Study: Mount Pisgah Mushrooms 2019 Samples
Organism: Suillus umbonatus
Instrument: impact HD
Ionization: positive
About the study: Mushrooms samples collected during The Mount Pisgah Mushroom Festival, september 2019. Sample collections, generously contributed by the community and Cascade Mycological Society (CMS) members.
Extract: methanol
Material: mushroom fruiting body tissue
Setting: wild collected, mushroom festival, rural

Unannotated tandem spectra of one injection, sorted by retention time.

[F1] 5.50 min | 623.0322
ions = {623.0318: 100, 558.0150: 24, 541.0039: 8, 540.0041: 78, 477.9848: 29, 475.9892: 20, 457.2285: 11, 455.9825: 14, 415.9658: 10, 413.9700: 10, 393.9652: 18, 351.9531: 7, 331.9441: 6, 289.9329: 5}

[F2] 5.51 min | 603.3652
ions = {559.3098: 7, 338.2722: 17, 337.2640: 100, 319.2126: 8, 305.1952: 6, 305.1046: 6, 263.2220: 28, 228.0090: 13, 172.9974: 7, 154.9891: 42, 149.1131: 8, 109.0758: 7, 98.9576: 7, 95.0589: 8}

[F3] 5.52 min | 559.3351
ions = {557.3511: 13, 287.0731: 19, 270.0491: 42, 255.0488: 18, 243.0536: 16, 242.0504: 100, 228.0340: 18, 224.0420: 14, 210.0228: 84, 196.0438: 14, 149.1106: 12, 142.0273: 71, 114.0286: 18, 81.0395: 12}

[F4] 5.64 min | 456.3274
ions = {456.3277: 9, 428.3309: 25, 424.2976: 10, 410.3185: 9, 201.0770: 12, 200.0735: 100, 188.0742: 7, 172.0770: 45, 170.0616: 8, 168.0456: 32, 156.0794: 12, 142.0265: 52, 140.0474: 37, 114.0294: 16}

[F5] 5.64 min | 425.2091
ions = {425.2095: 100, 383.1986: 2, 369.1438: 6, 367.1905: 2, 366.1876: 12, 365.1848: 45, 327.1284: 4, 310.1197: 2, 309.1245: 3, 282.1269: 4, 281.1226: 17, 207.0422: 4, 173.1133: 2, 95.0565: 2}

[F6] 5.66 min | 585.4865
ions = {585.4868: 100, 553.4614: 12, 401.3315: 7, 389.3337: 6, 331.2515: 7, 201.1465: 7, 189.1450: 7, 187.1286: 6, 175.1285: 10, 173.1127: 8, 161.1111: 8, 145.0782: 7, 119.0604: 12, 95.0574: 13}

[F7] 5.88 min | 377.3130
ions = {377.3121: 64, 252.1704: 4, 251.1637: 4, 197.1142: 6, 173.1119: 5, 171.0981: 5, 160.0986: 8, 159.0960: 49, 158.0820: 8, 157.0797: 100, 149.1097: 13, 142.0547: 6, 135.0932: 5, 121.0767: 4}

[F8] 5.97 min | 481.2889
ions = {481.2883: 100, 479.3120: 6, 479.2173: 8, 461.1956: 12, 395.2127: 6, 356.2141: 6, 355.2154: 43, 333.2293: 6, 184.9621: 6, 161.1142: 5, 157.0858: 6, 124.9111: 7, 123.0528: 6}

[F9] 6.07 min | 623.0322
ions = {623.0310: 100, 558.0143: 24, 541.0072: 7, 540.0046: 80, 477.9851: 31, 475.9905: 15, 457.9791: 6, 455.9817: 16, 415.9659: 8, 413.9711: 11, 393.9641: 18, 351.9491: 5, 331.9440: 9, 269.9254: 5}

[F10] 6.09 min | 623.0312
ions = {623.0312: 100, 558.0147: 25, 541.0059: 9, 540.0027: 76, 477.9838: 26, 475.9874: 12, 457.9796: 5, 455.9840: 14, 415.9662: 11, 413.9714: 11, 393.9611: 14, 351.9510: 6, 331.9436: 4, 329.9483: 5}

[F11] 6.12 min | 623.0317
ions = {623.0317: 100, 558.0146: 27, 541.0079: 11, 540.0028: 83, 477.9853: 32, 475.9900: 15, 455.9806: 16, 415.9655: 10, 413.9694: 10, 395.9589: 4, 393.9639: 16, 351.9501: 5, 331.9440: 7, 289.9306: 5}

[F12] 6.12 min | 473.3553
ions = {473.3550: 100, 471.3293: 18, 363.1704: 5, 307.1002: 5, 251.0385: 4, 86.0674: 8, 80.9189: 5}

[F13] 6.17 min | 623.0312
ions = {623.0314: 100, 558.0141: 27, 541.0087: 10, 540.0037: 88, 477.9847: 34, 475.9880: 18, 455.9832: 19, 415.9662: 15, 413.9711: 14, 393.9649: 18, 351.9526: 7, 331.9442: 12, 289.9289: 6, 287.9369: 6}

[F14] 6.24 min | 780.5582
ions = {780.5535: 8, 695.5217: 3, 600.5062: 12, 599.5031: 43, 350.2620: 3, 337.2660: 3, 263.2242: 4, 207.9799: 5, 185.0569: 5, 184.0543: 100, 124.9751: 1, 109.0754: 1, 95.0572: 2, 86.0677: 1}

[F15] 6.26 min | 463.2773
ions = {463.2777: 100, 445.4560: 1, 374.2246: 1, 373.2242: 2, 357.2196: 1, 356.2212: 10, 355.2155: 33, 88.0837: 1}

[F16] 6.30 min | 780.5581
ions = {780.5563: 8, 696.5341: 2, 695.5208: 9, 600.5057: 21, 599.5027: 78, 350.2581: 4, 337.2657: 6, 263.2231: 7, 207.9805: 5, 185.0581: 5, 184.0540: 100, 123.0931: 3, 121.0750: 2, 81.0412: 3}

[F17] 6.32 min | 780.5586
ions = {780.5576: 6, 695.5204: 3, 600.5054: 24, 599.5022: 100, 350.2580: 6, 337.2629: 8, 263.2234: 8, 207.9797: 5, 185.0576: 7, 184.0542: 87, 123.0912: 3, 121.0750: 2, 95.0574: 3, 81.0407: 3}

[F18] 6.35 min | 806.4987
ions = {806.5008: 20, 803.5353: 4, 763.4245: 15, 720.4711: 3, 719.4673: 4, 622.4888: 5, 621.4852: 8, 600.5037: 8, 599.4990: 17, 208.9835: 4, 207.9809: 100, 184.0536: 4, 146.9632: 4, 120.9421: 7}

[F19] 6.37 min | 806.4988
ions = {806.5010: 16, 803.5375: 4, 764.4310: 5, 763.4285: 7, 744.4697: 3, 719.4607: 4, 622.4813: 7, 621.4827: 13, 600.5083: 9, 599.5045: 13, 495.3054: 3, 208.9825: 5, 207.9813: 100, 120.9418: 6}

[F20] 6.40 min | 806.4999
ions = {806.5017: 17, 764.4355: 4, 763.4320: 7, 719.4747: 4, 623.4901: 4, 622.4940: 3, 621.4882: 14, 600.5054: 10, 599.5045: 18, 547.4645: 4, 439.2133: 3, 207.9813: 100, 184.0559: 6, 120.9408: 4}

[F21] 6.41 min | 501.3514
ions = {501.3514: 100, 320.2210: 6, 319.2094: 12, 300.2716: 6, 282.2726: 4, 202.0292: 22, 184.9630: 5, 86.0676: 4}

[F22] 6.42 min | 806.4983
ions = {806.4987: 18, 764.4246: 4, 763.4285: 11, 719.4659: 4, 622.4884: 5, 621.4841: 8, 619.4747: 3, 600.5043: 7, 599.5062: 17, 208.9826: 3, 207.9807: 100, 146.9607: 3, 120.9406: 8, 109.9926: 3}

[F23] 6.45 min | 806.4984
ions = {806.4964: 16, 803.5422: 4, 764.4393: 6, 763.4325: 19, 720.4666: 5, 719.4786: 7, 622.4881: 9, 621.4902: 15, 620.4829: 4, 600.5055: 11, 599.5027: 12, 208.9879: 8, 207.9808: 100, 120.9393: 9}

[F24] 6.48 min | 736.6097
ions = {736.6112: 75, 733.5878: 6, 600.5070: 22, 599.5019: 100, 498.3747: 13, 475.3789: 8, 474.3741: 26, 461.2014: 31, 456.3648: 7, 306.2669: 6, 263.2211: 7, 236.1344: 10, 109.0741: 6, 95.0560: 6}

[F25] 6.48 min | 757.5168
ions = {601.5081: 9, 600.5065: 44, 599.5041: 100, 575.4978: 11, 574.4899: 21, 573.4864: 45, 498.3746: 17, 337.2654: 11, 263.2222: 13, 245.2120: 6, 236.1346: 10, 184.0565: 6, 154.9887: 7, 95.0579: 7}

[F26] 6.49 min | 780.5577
ions = {780.5605: 4, 600.5057: 26, 599.5028: 100, 350.2578: 6, 337.2655: 7, 263.2233: 8, 245.2150: 3, 207.9800: 8, 185.0572: 4, 184.0544: 55, 123.0915: 3, 121.0761: 3, 109.0776: 3, 95.0573: 3}

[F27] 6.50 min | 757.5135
ions = {671.5352: 7, 601.5120: 7, 600.5072: 35, 599.5016: 100, 575.5074: 10, 574.4872: 17, 573.4866: 41, 498.3759: 13, 337.2692: 7, 263.2229: 15, 236.1342: 7, 184.0561: 5, 109.0752: 6, 95.0580: 7}

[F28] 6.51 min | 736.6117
ions = {736.6132: 71, 733.5836: 7, 600.5035: 24, 599.5027: 100, 597.4897: 6, 498.3771: 15, 475.3790: 10, 474.3762: 26, 461.1977: 32, 337.2651: 8, 306.2682: 7, 236.1358: 13, 142.9241: 7, 124.9144: 7}

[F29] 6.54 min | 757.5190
ions = {671.5242: 8, 601.5143: 8, 600.5011: 37, 599.5037: 100, 575.5009: 13, 574.4866: 12, 573.4856: 44, 498.3767: 9, 496.3592: 8, 337.2645: 9, 263.2227: 13, 184.0556: 7, 109.0761: 7, 81.0403: 7}

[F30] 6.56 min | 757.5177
ions = {671.5268: 8, 602.5066: 5, 601.5013: 9, 600.5059: 52, 599.5040: 100, 575.5043: 9, 574.4934: 17, 573.4854: 44, 498.3741: 10, 496.3606: 7, 337.2628: 10, 263.2228: 16, 184.0544: 7, 95.0577: 5}
